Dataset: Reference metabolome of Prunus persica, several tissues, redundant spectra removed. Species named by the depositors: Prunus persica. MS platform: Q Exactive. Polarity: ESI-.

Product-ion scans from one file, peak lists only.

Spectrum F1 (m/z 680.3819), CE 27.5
61.988/100

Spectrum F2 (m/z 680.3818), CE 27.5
61.988/100

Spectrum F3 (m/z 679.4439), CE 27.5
61.988/1
59.014/100

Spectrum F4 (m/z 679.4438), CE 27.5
59.014/100

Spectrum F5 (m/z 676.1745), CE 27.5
613.177/1
146.033/2
145.030/9
117.035/3
61.988/100
59.014/1

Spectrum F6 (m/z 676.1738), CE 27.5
613.183/3
285.040/1
191.056/5
153.020/3
149.025/2
145.030/21
135.030/1
125.024/1
121.030/2
119.051/1
117.035/5
109.030/2
96.960/5
93.035/1
75.009/1
71.014/1
61.988/100
59.014/5

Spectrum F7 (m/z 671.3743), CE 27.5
635.393/100
617.387/24
461.515/15
274.178/15
224.083/14
145.030/87
121.030/86
119.050/69
117.034/17
61.988/75
59.014/26

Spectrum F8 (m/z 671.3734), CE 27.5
635.399/38
633.382/38
617.384/48
426.742/5
363.095/6
326.849/5
241.305/5
145.030/100
121.030/43
119.050/23
117.035/20
108.845/4
105.974/4
92.101/12

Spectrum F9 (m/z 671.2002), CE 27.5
671.199/2
315.137/3
256.122/2
243.067/100
241.098/4
225.113/4
213.056/2
209.119/8
207.103/3
197.061/3
173.045/2
152.012/23
137.025/5
135.046/1
135.009/20
123.009/8
121.030/4
109.030/5
108.022/26
95.014/2
91.019/22
61.988/1
59.014/3

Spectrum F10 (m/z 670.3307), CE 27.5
121.030/1
92.109/1
61.988/100
59.014/3

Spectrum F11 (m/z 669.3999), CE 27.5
669.400/70
633.378/5
631.374/1
587.397/100
316.783/1
186.818/1
145.029/5
80.917/6
61.988/8
59.014/2

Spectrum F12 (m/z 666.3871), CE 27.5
61.988/100

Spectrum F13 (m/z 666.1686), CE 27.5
350.089/3
306.099/6
145.049/1
144.046/100

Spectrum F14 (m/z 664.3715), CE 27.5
604.391/30
603.391/11
544.468/3
488.348/2
267.031/3
176.050/2
133.137/2
102.089/2
97.895/2
61.988/100
59.014/9
53.966/2

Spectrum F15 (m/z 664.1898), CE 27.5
237.041/10
121.030/100
115.004/8
71.014/17

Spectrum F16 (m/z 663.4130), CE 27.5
663.415/7
603.391/8
59.014/100

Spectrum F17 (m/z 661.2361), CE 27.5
237.041/10
121.030/100
115.004/8
71.014/17

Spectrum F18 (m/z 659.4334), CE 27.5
510.603/2
77.997/1
61.988/3
59.014/100

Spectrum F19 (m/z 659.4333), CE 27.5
78.959/1
61.988/1
59.014/100

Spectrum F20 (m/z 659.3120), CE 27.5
659.312/100
611.291/52
600.718/5
453.302/51
255.032/4
239.162/4
162.885/4
121.030/9
116.928/43
99.926/5
80.984/4
67.013/4
61.989/5
59.014/4

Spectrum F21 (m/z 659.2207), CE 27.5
353.087/1
269.067/16
261.088/5
191.057/4
173.046/2
135.045/1
132.045/1
122.033/1
121.030/100
101.024/1
93.035/2
89.025/1
87.009/1
74.025/1
73.030/3
71.014/2
59.014/2

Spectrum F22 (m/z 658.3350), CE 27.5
502.294/3
277.217/5
141.017/36
61.988/1
59.014/100

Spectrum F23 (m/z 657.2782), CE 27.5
597.256/1
475.218/2
191.057/1
173.045/1
163.040/2
152.011/1
146.033/2
145.030/8
137.025/2
135.045/7
121.030/100
117.035/3
113.024/1
108.022/1
101.024/2
96.960/3
93.035/1
89.024/1
85.030/1
78.959/1
73.030/1
71.014/3
61.988/2
59.014/6

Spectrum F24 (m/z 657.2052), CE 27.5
239.056/17
122.033/1
121.030/100

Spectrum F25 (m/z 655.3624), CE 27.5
655.363/100
617.387/13
510.384/4
379.814/4
160.038/3
145.030/70
143.190/4
119.050/21
117.035/17
78.959/5
65.911/4
61.988/5
59.014/5

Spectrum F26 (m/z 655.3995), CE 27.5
655.400/100
362.383/3
250.019/4
209.119/7
138.982/4
129.986/4
92.102/4
61.988/20
59.014/8
52.071/3

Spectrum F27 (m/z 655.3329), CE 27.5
535.276/3
391.196/2
277.218/2
275.062/3
141.017/36
96.993/5
71.014/1
59.014/100

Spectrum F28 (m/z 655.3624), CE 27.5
655.363/100
617.387/13
510.384/4
379.814/4
160.038/3
145.030/70
143.190/4
119.050/21
117.035/17
78.959/5
65.911/4
61.988/5
59.014/5

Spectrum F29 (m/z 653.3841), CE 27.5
653.387/11
635.388/14
549.740/3
471.345/4
369.443/3
309.208/17
293.287/3
291.196/6
268.992/3
227.129/5
209.118/74
197.119/4
146.033/4
145.030/14
121.030/10
121.021/3
119.051/5
89.934/3
61.989/3
59.014/100

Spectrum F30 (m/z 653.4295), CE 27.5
473.356/7
472.353/2
471.349/100
434.438/1
255.234/2
181.072/21
101.025/4
89.025/5
71.014/4
59.014/5

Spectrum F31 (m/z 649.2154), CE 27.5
649.214/2
137.025/100
135.045/2
121.030/8
93.035/81

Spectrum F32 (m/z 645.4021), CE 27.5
59.014/100

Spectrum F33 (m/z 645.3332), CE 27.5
645.333/100
610.651/2
574.547/1
487.344/24
485.380/1
251.734/1
153.857/1
128.872/1
116.929/2
59.014/2
54.999/1
52.036/1

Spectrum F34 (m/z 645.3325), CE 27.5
645.334/100
488.347/3
487.344/44
353.332/2
243.849/1
177.950/2
162.141/2
142.139/2
125.102/1
99.008/2
59.014/2

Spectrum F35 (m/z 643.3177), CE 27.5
643.317/100
613.306/50
455.318/46
275.319/6
181.999/5
116.928/7
100.902/4
97.977/5
92.101/16
78.959/5
61.988/6
59.014/9

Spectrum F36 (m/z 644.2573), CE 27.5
122.033/2
121.030/6
96.960/2
61.988/100

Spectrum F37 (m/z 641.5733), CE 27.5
283.265/100

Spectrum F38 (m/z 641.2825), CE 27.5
581.264/1
479.376/2
150.069/1
135.045/5
121.030/100
101.024/1
96.960/2
89.025/2
71.014/2
59.014/5

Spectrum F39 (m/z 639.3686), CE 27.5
639.373/100
586.820/15
505.055/14
359.437/13
172.891/16
69.976/12
61.988/20
59.014/13

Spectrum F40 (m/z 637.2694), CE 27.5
519.333/2
209.118/2
121.030/3
117.019/3
116.973/1
116.929/100
99.926/8
73.030/2
61.988/2
59.014/7

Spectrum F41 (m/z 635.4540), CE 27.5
89.024/2
71.014/2
59.014/100

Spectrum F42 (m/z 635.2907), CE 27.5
553.356/3
471.348/3
453.339/1
162.839/2
146.033/2
145.030/6
119.050/2
117.035/2
116.929/100
99.926/9
61.988/1
59.014/7

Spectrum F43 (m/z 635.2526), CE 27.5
635.254/100
576.239/6
575.227/29
531.551/4
488.186/14
455.351/5
445.167/4
339.660/4
255.233/17
152.996/7
90.921/3
87.992/3
78.959/24
75.872/3
59.918/3
59.014/6

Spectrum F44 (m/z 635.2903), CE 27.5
553.354/2
471.347/3
146.033/2
145.030/4
117.929/1
117.034/2
116.929/100
99.926/9
99.009/1
61.988/1
59.014/1

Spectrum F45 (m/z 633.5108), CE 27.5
303.233/100

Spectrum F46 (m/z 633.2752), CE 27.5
160.843/2
145.030/3
117.929/1
116.973/2
116.929/100
99.926/10

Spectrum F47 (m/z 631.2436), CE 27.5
117.020/2
116.929/100
99.926/8
73.030/1

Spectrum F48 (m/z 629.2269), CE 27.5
121.030/2
117.019/1
116.929/100
99.926/7
84.951/1

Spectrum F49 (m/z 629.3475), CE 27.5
610.092/85
460.501/73
389.870/79
317.055/77
149.978/67
116.929/100
60.941/58

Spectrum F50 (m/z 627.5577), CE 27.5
270.252/1
269.249/100

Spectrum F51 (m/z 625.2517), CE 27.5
237.041/11
121.030/100
115.004/9
71.014/17
